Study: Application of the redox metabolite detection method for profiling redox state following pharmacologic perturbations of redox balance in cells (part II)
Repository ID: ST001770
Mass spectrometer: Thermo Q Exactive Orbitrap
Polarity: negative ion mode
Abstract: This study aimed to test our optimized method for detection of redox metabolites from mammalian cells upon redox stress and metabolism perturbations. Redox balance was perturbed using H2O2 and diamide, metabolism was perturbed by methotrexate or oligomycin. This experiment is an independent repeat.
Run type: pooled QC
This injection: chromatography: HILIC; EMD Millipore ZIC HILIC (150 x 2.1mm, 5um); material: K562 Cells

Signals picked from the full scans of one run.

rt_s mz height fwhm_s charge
479 345.068 3.7e5 11 1
479 309.047 2.4e5 14 1
479 135.035 2.2e5 11 -
479 243.062 1.3e5 11 -
479 303.036 8.5e4 26 -
479 293.051 8.2e4 17 -
479 171.078 6.5e4 11 -
479 331.029 5.9e4 11 -
479 187.061 5.6e4 63 -
482 111.020 7.8e5 15 -
482 122.033 1.7e5 69 -
482 173.082 1.6e5 13 -
482 114.020 8.0e4 93 -
482 380.047 7.0e4 11 -
482 257.028 6.3e4 12 -
483 349.014 6.6e4 13 -
484 303.059 1.7e5 14 1
484 133.014 1.5e5 26 -
484 95.980 9.9e4 100 -
484 343.089 9.4e4 13 -
484 325.041 9.0e4 11 -
484 363.020 8.1e4 10 -
484 287.039 7.4e4 15 -
484 375.018 7.0e4 10 -
484 127.004 7.0e4 43 -
484 319.030 6.9e4 9 -
485 341.038 9.3e4 9 -
486 245.114 2.0e5 14 -
486 455.081 1.6e5 11 1
486 201.052 1.2e5 11 -
486 315.034 1.1e5 10 -
486 154.015 8.1e4 13 -
486 350.078 7.1e4 13 -
487 357.033 3.0e5 12 1
488 373.063 4.8e5 14 -
488 351.075 3.2e5 12 1
488 377.060 3.0e5 10 1
488 374.059 1.3e5 10 -
488 377.035 9.6e4 13 -
488 181.992 7.4e4 43 -
488 144.111 7.3e4 104 -
489 528.984 6.7e4 10 -
490 353.037 3.4e5 13 -
490 374.013 3.1e5 35 -
490 349.040 2.3e5 10 1
490 203.054 2.1e5 13 -
490 405.008 1.8e5 13 -
490 524.987 1.4e5 9 -
490 135.045 1.3e5 61 -
490 333.069 7.3e4 8 -
490 339.835 7.0e4 6 -
490 137.941 6.8e4 15 -
490 167.058 6.0e4 17 -
490 398.006 5.7e4 12 -
492 211.002 5.8e5 11 -
492 503.006 3.8e5 6 1
492 352.094 3.4e5 10 -
492 295.886 2.5e5 10 -
492 340.969 1.8e5 18 -
492 297.883 1.5e5 41 -
492 355.106 1.3e5 10 -
492 74.991 1.1e5 24 -
492 195.051 9.6e4 9 -
492 341.833 9.5e4 6 -
492 185.118 9.5e4 111 -
492 413.072 9.3e4 9 -
492 552.982 8.6e4 9 -
492 496.993 7.9e4 9 -
492 382.089 7.9e4 6 -
492 372.949 7.9e4 15 -
492 249.150 7.3e4 21 -
492 399.042 7.3e4 13 -
492 331.029 7.1e4 6 -
492 401.014 7.1e4 4 -
492 185.007 6.9e4 9 -
492 283.022 6.4e4 25 -
492 623.728 6.3e4 19 -
492 299.881 6.0e4 6 -
492 75.045 6.0e4 22 -
492 550.060 5.6e4 22 -
494 335.043 8.3e5 12 1
494 334.047 2.6e5 12 -
494 369.014 1.8e5 13 -
494 321.046 1.8e5 37 -
494 363.038 1.8e5 19 1
494 337.059 1.1e5 10 -
494 399.096 1.0e5 17 -
494 416.917 9.7e4 8 -
495 324.099 5.9e5 10 -
495 75.009 5.5e5 15 -
495 137.034 5.0e5 11 -
495 306.052 4.9e5 9 -
495 563.043 4.5e5 7 1
495 341.019 3.5e5 9 1
495 313.024 3.4e5 9 -
495 481.023 3.0e5 10 1
495 529.000 2.9e5 8 1
495 309.064 2.5e5 10 -
495 163.062 2.0e5 13 -
495 123.902 1.7e5 17 -
495 369.050 1.1e5 9 -
495 391.001 1.1e5 10 -
495 435.056 1.0e5 6 -
495 585.025 9.5e4 9 -
495 475.011 8.8e4 11 -
495 351.003 8.3e4 6 -
495 308.068 8.1e4 5 -
495 362.042 6.8e4 16 -
495 243.099 6.7e4 5 -
495 359.066 6.6e4 9 -
495 295.013 6.4e4 9 -
495 334.058 5.6e4 17 -
496 278.057 8.4e5 10 -
496 463.013 1.5e5 14 -
496 418.996 1.1e5 10 -
497 74.007 5.3e5 13 -
497 197.995 2.4e5 9 -
497 341.055 2.1e5 9 -
497 672.939 2.0e5 14 -
497 76.970 1.7e5 117 -
497 125.007 1.4e5 13 -
497 177.092 1.4e5 117 -
497 110.991 1.1e5 13 -
497 223.029 9.6e4 5 -
497 414.969 9.1e4 13 -
497 694.925 9.0e4 19 -
497 323.008 8.6e4 6 -
497 114.476 8.2e4 9 -
497 72.998 7.8e4 13 -
497 252.054 7.2e4 6 -
497 376.971 6.0e4 9 -
497 511.014 5.9e4 13 -
498 678.958 8.1e5 17 -
499 138.968 6.0e5 13 -
499 123.999 5.8e5 15 -
499 154.963 4.9e5 15 -
499 108.004 4.5e5 13 -
499 381.085 3.6e5 19 -
499 222.765 3.3e5 5 -
499 224.763 2.8e5 4 -
499 198.986 2.8e5 15 -
499 220.179 2.8e5 150 -
499 70.557 2.5e5 13 -
499 547.975 2.5e5 14 1
499 126.968 2.1e5 15 -
499 129.092 2.0e5 121 -
499 226.000 1.8e5 10 -
499 996.951 1.6e5 11 -
499 70.556 1.5e5 13 -
499 528.079 1.4e5 18 1
499 262.996 1.4e5 15 -
499 527.029 1.4e5 9 -
499 353.054 1.4e5 11 -
499 79.249 1.4e5 13 -
499 220.767 1.4e5 5 -
499 260.998 1.4e5 17 -
499 176.818 1.3e5 11 -
499 93.035 1.3e5 115 -
499 254.933 1.1e5 10 -
499 117.997 1.1e5 9 -
499 140.984 1.1e5 11 -
499 380.089 1.0e5 18 -
499 660.980 1.0e5 13 -
499 228.951 9.0e4 10 -
499 371.067 7.9e4 15 -
499 397.965 7.9e4 6 -
499 356.972 7.7e4 6 -
499 107.991 7.6e4 11 -
499 397.009 7.3e4 13 -
499 244.011 7.1e4 4 -
499 277.057 6.5e4 9 -
499 354.948 6.4e4 6 -
499 446.992 6.2e4 13 -
499 294.983 6.2e4 11 -
499 372.911 6.2e4 6 -
499 584.978 6.1e4 4 -
500 507.003 9.8e5 17 1
500 348.981 6.2e4 9 -
501 317.007 4.6e5 11 -
501 80.917 4.4e5 19 -
501 78.919 4.2e5 19 -
501 398.916 2.0e5 10 -
501 151.994 1.8e5 15 -
501 288.957 1.7e5 13 -
501 320.983 1.6e5 11 1
501 680.954 1.6e5 17 1
501 178.816 1.5e5 13 -
501 712.967 1.4e5 13 -
501 465.028 1.3e5 17 -
501 252.935 1.3e5 10 -
501 447.018 1.3e5 14 -
501 315.058 7.8e4 6 -
501 284.267 7.8e4 6 -
501 343.053 7.6e4 22 -
501 350.054 6.7e4 6 -
501 284.125 5.7e4 11 -
502 491.008 2.0e5 15 1
503 509.019 6.5e5 16 1
503 679.961 2.0e5 18 -
503 374.938 1.2e5 11 -
503 396.096 9.8e4 6 -
503 329.063 7.8e4 6 -
503 380.987 7.2e4 6 -
503 497.017 6.7e4 11 -
503 326.073 6.4e4 4 -
503 229.005 6.4e4 6 -
503 316.840 5.7e4 9 -
503 252.055 5.6e4 6 -
504 396.918 1.6e5 14 -
504 593.943 9.8e4 17 -
505 337.042 1.9e5 9 -
505 357.068 1.8e5 8 -
505 136.892 1.7e5 13 -
505 347.026 1.5e5 8 -
505 462.005 1.5e5 12 -
505 245.126 1.4e5 11 -
505 391.033 1.2e5 11 -
505 419.989 1.2e5 11 -
505 700.939 1.2e5 19 -
505 277.944 1.1e5 13 -
505 269.962 9.8e4 4 -
505 398.929 9.7e4 14 -
505 390.915 8.5e4 13 -
505 262.057 7.4e4 6 -
505 376.934 7.3e4 6 -
505 524.029 7.2e4 13 -
505 396.971 6.5e4 11 -
505 312.994 6.2e4 11 -
508 132.868 8.2e5 26 -
508 381.032 6.9e5 11 1
508 134.865 3.3e5 30 -
508 396.932 3.1e5 9 -
508 379.016 2.4e5 11 -
508 271.949 2.2e5 13 -
508 290.955 2.1e5 11 -
508 247.040 2.0e5 9 -
508 382.063 1.7e5 5 -
508 422.005 1.6e5 10 -
508 154.015 1.5e5 15 -
508 227.087 1.5e5 15 -
508 230.004 1.4e5 6 -
508 482.116 1.4e5 4 -
508 113.991 1.3e5 17 -
508 226.909 1.1e5 13 -
508 319.999 1.1e5 15 -
508 365.054 1.1e5 6 -
508 260.944 9.5e4 13 -
508 258.946 8.4e4 11 -
508 322.083 8.4e4 6 -
508 402.062 7.1e4 6 -
508 371.047 7.1e4 11 -
508 307.989 6.7e4 11 -
508 422.231 6.2e4 9 -
509 320.092 1.3e5 11 -
509 359.049 9.5e4 9 -
510 227.008 9.6e5 14 -
510 157.037 9.2e5 21 -
510 227.006 7.3e5 14 -
510 258.982 5.8e5 10 -
510 246.057 5.2e5 16 -
510 260.980 5.2e5 11 -
510 196.986 4.9e5 17 -
510 124.988 4.6e5 17 -
510 180.991 4.4e5 13 -
510 166.044 3.8e5 13 -
510 384.051 2.1e5 6 -
510 154.869 1.4e5 9 -
510 246.011 1.1e5 6 -
510 398.059 8.9e4 9 -
510 297.154 8.4e4 6 -
510 397.965 8.4e4 6 -
510 316.068 8.3e4 6 -
510 304.016 8.0e4 6 -
510 332.056 7.5e4 6 -
512 326.065 9.1e5 9 1
512 130.015 6.7e5 17 -
512 130.889 6.4e5 9 -
512 146.867 6.1e5 9 -
512 128.892 5.6e5 9 -
512 144.870 4.8e5 13 -
512 227.015 4.5e5 16 1
512 72.943 3.5e5 11 -
512 132.887 2.2e5 9 -
512 127.004 1.8e5 15 -
512 426.938 1.6e5 6 -
512 160.025 1.4e5 15 -
512 261.062 1.4e5 14 -
512 96.922 1.4e5 11 -
512 561.971 1.3e5 9 -
512 319.006 1.3e5 7 -
512 268.801 1.1e5 6 -
512 226.960 8.9e4 4 -
512 286.932 8.3e4 6 -
512 230.067 8.1e4 9 -
512 241.060 7.9e4 4 -
514 275.054 1.0e6 11 1
514 88.004 8.5e5 41 -
514 105.019 7.9e5 15 -
514 216.994 6.1e5 17 -
514 70.946 4.9e5 11 -
514 134.046 4.8e5 11 -
514 170.833 4.5e5 11 -
514 182.010 4.4e5 28 -
514 168.837 4.4e5 9 -
514 229.977 3.9e5 19 1
514 321.049 2.9e5 9 -
514 546.958 2.5e5 18 -
514 118.015 2.5e5 9 -
514 152.872 2.3e5 15 -
514 248.054 1.8e5 18 -
514 364.992 1.7e5 10 -
514 223.997 1.7e5 7 -
514 339.201 1.7e5 10 -
514 239.077 1.6e5 10 -
514 283.030 1.4e5 6 -
514 328.169 1.4e5 9 -
514 350.976 1.0e5 6 -
514 293.011 9.8e4 6 -
514 403.094 9.0e4 9 -
514 548.954 8.4e4 4 -
514 641.715 8.4e4 6 -
516 83.014 7.9e5 34 -
516 286.003 5.8e5 6 -
516 174.041 4.7e5 21 -
516 228.982 4.0e5 14 -
516 217.019 3.2e5 9 -
516 213.982 3.1e5 26 -
516 193.024 2.9e5 21 -
516 228.984 2.6e5 14 -
516 84.009 2.1e5 15 -
516 233.044 2.0e5 6 -
516 172.830 1.8e5 13 -
516 170.997 1.7e5 13 -
516 103.999 1.7e5 43 -
516 347.076 1.6e5 9 -
516 147.027 1.5e5 9 -
516 371.084 1.2e5 11 -
516 547.088 8.8e4 11 -
516 567.000 7.8e4 6 -
516 407.005 7.6e4 9 -
516 247.061 7.3e4 9 -
516 265.148 7.1e4 6 -
516 291.073 7.0e4 6 -
518 160.842 8.3e5 19 -
518 88.040 8.1e5 11 -
518 162.839 7.5e5 19 -
518 366.110 7.4e5 15 -
518 134.895 6.3e5 28 -
518 164.836 2.4e5 9 -
518 323.063 1.0e5 16 -
518 123.999 1.0e5 30 -
518 382.035 9.9e4 6 -
518 277.057 9.4e4 11 -
518 559.134 9.1e4 6 -
518 227.035 8.4e4 4 -
518 427.127 8.2e4 9 -
518 248.078 7.4e4 6 -
518 343.089 7.3e4 6 -
518 463.115 7.0e4 4 -
518 409.987 6.4e4 6 -
518 242.007 6.2e4 11 -
518 431.105 6.2e4 4 -
518 256.050 6.1e4 6 -
518 426.131 6.0e4 4 -
519 327.058 1.9e5 20 -
519 547.169 1.6e5 7 1
519 353.037 1.5e5 25 -
519 378.086 1.3e5 25 -
519 369.122 1.1e5 12 -
519 413.040 7.0e4 13 -
519 395.084 6.9e4 9 -
520 355.053 4.6e5 12 1
520 439.149 4.0e5 14 -
520 323.080 3.8e5 12 1
520 397.080 3.3e5 11 1
520 74.025 3.1e5 13 -
520 396.096 2.4e5 12 -
520 350.031 2.2e5 9 -
520 136.863 1.9e5 30 -
520 371.048 1.6e5 7 -
520 382.064 1.4e5 6 -
520 393.084 1.4e5 28 -
520 123.062 1.3e5 13 -
520 352.028 1.3e5 11 -
520 335.017 1.2e5 11 -
520 322.083 1.2e5 6 -
520 371.020 1.1e5 10 -
520 483.098 1.1e5 5 -
520 481.101 1.1e5 9 -
520 310.079 1.0e5 12 -
520 366.058 9.0e4 5 -
520 417.189 8.5e4 6 -
520 534.220 7.7e4 6 -
520 245.959 6.3e4 9 -
520 326.188 6.0e4 6 -
520 239.963 5.9e4 6 -
520 229.005 5.6e4 6 -
523 228.064 3.9e5 13 -
523 298.115 2.5e5 14 -
523 680.250 2.4e5 11 -
